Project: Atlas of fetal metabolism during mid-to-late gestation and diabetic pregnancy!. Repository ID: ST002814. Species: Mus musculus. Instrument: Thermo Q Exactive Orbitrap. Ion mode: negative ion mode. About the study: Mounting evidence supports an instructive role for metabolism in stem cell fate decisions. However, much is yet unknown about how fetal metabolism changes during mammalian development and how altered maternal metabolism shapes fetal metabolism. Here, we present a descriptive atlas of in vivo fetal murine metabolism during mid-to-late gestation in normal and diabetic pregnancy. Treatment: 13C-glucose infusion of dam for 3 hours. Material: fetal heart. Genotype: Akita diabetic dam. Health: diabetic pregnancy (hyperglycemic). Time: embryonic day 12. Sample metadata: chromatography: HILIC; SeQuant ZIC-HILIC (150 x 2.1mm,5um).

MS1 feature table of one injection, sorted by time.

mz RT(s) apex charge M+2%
305.0680 613 1.0e6 2 -
633.1253 613 7.5e5 1 10
209.0292 613 3.7e5 1 -
88.9866 616 5.7e6 1 1
96.9586 620 5.0e5 - -
200.9641 620 4.6e5 - -
110.9685 620 2.7e5 - -
166.9738 626 2.6e5 1 -
194.9263 629 1.0e6 - -
138.9692 629 5.4e5 - -
118.9406 629 4.7e5 - -
216.9084 629 4.3e5 - -
129.0179 643 4.1e5 - -
175.0147 643 3.2e5 - -
173.0079 646 1.1e6 - -
174.0113 646 4.1e5 - -
175.0236 657 3.0e5 1 -
117.0179 677 2.2e5 1 -
234.8713 684 2.3e5 - -
240.8700 688 3.9e5 - -
238.8692 688 2.6e5 - -
237.8703 688 2.6e5 - -
579.0254 698 3.0e5 1 22
116.9271 712 2.5e6 - -
194.9047 722 8.7e5 - -
117.9272 722 3.0e5 1 -
116.9271 725 2.9e6 - -
209.0081 746 9.0e5 1 -
145.0969 749 1.9e6 1 -
169.0969 749 3.6e5 1 -
173.1032 782 2.7e6 1 -
195.0852 782 4.8e5 1 -
238.8910 836 1.1e6 - -
260.8731 836 2.8e5 - -
121.0281 847 4.9e5 - -
318.8572 860 7.5e5 - -
340.8389 860 2.2e5 - -
121.0281 871 4.9e5 - -
94.9916 871 2.4e5 - -
94.9916 919 3.1e5 - -
166.0531 936 1.6e6 - -
121.0281 950 4.7e5 - -
94.9916 953 3.7e5 - -
101.0594 984 2.5e5 - -
94.9916 987 4.1e5 - -
94.9916 1008 4.3e5 - -
121.0281 1028 4.7e5 - -
122.9662 1069 5.2e5 - -
506.8304 1089 4.8e5 1 -
347.8847 1092 9.8e5 1 -
546.8230 1092 2.3e5 1 19
367.8809 1096 9.7e5 1 -
718.7589 1096 4.5e5 - -
632.7899 1096 2.3e5 1 -
738.7542 1096 2.1e5 1 -
612.7946 1099 7.7e5 1 3
824.7232 1099 6.3e5 1 4
665.7768 1099 3.8e5 1 -
559.8125 1099 3.4e5 1 -
930.6873 1099 3.2e5 1 -
579.8082 1099 3.0e5 1 -
685.7718 1099 2.7e5 1 -
400.8667 1103 2.3e6 1 2
121.0280 1103 4.7e5 - -
771.7407 1103 2.2e5 1 -
100.9841 1106 1.6e7 1 1
122.9661 1106 1.4e7 1 1
188.9381 1106 9.0e6 1 1
228.9309 1106 6.1e6 1 1
166.9561 1106 5.6e6 1 1
184.9666 1106 4.7e6 1 2
140.9767 1106 3.9e6 1 1
162.9587 1106 3.5e6 1 1
144.9740 1106 2.8e6 1 2
206.9488 1106 2.7e6 1 1
294.9027 1106 2.6e6 1 2
334.8952 1106 1.8e6 1 2
171.9591 1106 8.5e5 - -
312.9134 1106 7.7e5 1 -
272.9210 1106 6.0e5 - -
440.8591 1106 5.9e5 - -
80.0103 1106 5.4e5 - -
145.9821 1106 3.5e5 - -
96.9868 1106 3.0e5 - -
277.9239 1106 2.2e5 - -
100.0002 1106 2.0e5 - -
408.8538 1116 2.9e5 - -
355.8718 1116 2.4e5 - -
375.8679 1116 2.1e5 - -
416.8408 1120 6.2e5 - -
310.8768 1120 5.5e5 - -
350.8691 1120 4.3e5 - -
456.8331 1120 2.2e5 - -
100.9842 1123 9.8e6 - -
244.9050 1123 8.2e5 1 7
432.8146 1123 3.6e5 - -
366.8430 1123 2.5e5 - -
204.9122 1127 2.0e6 1 7
72.9683 1127 1.9e6 - -
326.8506 1127 4.0e5 - -
448.7886 1127 2.7e5 - -
154.9141 1131 1.1e6 - -
138.9401 1134 4.0e6 1 6
182.9302 1134 2.3e6 1 7
260.8791 1134 7.1e5 1 16
156.9507 1134 5.9e5 - -
342.8244 1134 3.9e5 1 22
220.8863 1137 3.0e6 1 14
200.9408 1137 9.0e5 1 8
116.9581 1141 1.7e7 1 7
160.9481 1141 6.3e6 1 6
72.9683 1141 4.2e6 - -
198.9041 1141 3.6e6 1 14
154.9141 1141 2.4e6 1 13
236.8603 1141 2.4e6 1 21
139.9741 1141 1.7e6 - -
95.9843 1141 1.5e6 - -
276.8529 1141 6.5e5 1 21
216.9148 1141 6.3e5 - -
320.8425 1141 4.5e5 1 20
260.9050 1141 4.0e5 - -
298.8607 1141 3.7e5 - -
358.7985 1141 3.1e5 - -
74.9664 1141 3.0e5 - -
292.8270 1141 2.2e5 - -
172.9247 1141 2.1e5 - -
336.8166 1144 4.3e5 - -
72.9683 1147 4.1e6 - -
166.0530 1151 8.5e5 - -
121.0281 1168 4.6e5 - -
166.0530 1171 9.6e5 - -
94.9916 1234 5.0e5 - -
122.9661 1237 2.4e5 - -
121.0281 1275 4.5e5 - -
94.9916 1292 5.4e5 - -
121.0281 1336 4.5e5 - -
90.9699 1353 2.6e5 - -
156.9418 1357 2.4e5 - -
116.9271 1367 3.6e5 - -
283.2635 1370 1.7e6 1 2
325.1833 1373 3.1e5 1 4
311.1679 1373 2.2e5 1 5
75.0073 1397 4.6e5 - -
128.9954 1422 3.6e5 - -
135.9437 1426 8.2e5 - -
137.9391 1436 3.3e5 - -
75.0073 1454 4.8e5 - -
128.9954 1458 3.6e5 - -
75.0073 1508 4.5e5 - -
169.0969 1526 7.9e5 - -
75.0073 1533 4.7e5 - -
128.9954 1578 3.5e5 - -
75.0073 1582 4.6e5 - -
182.9598 1599 2.3e5 - -
128.9954 1616 3.8e5 - -
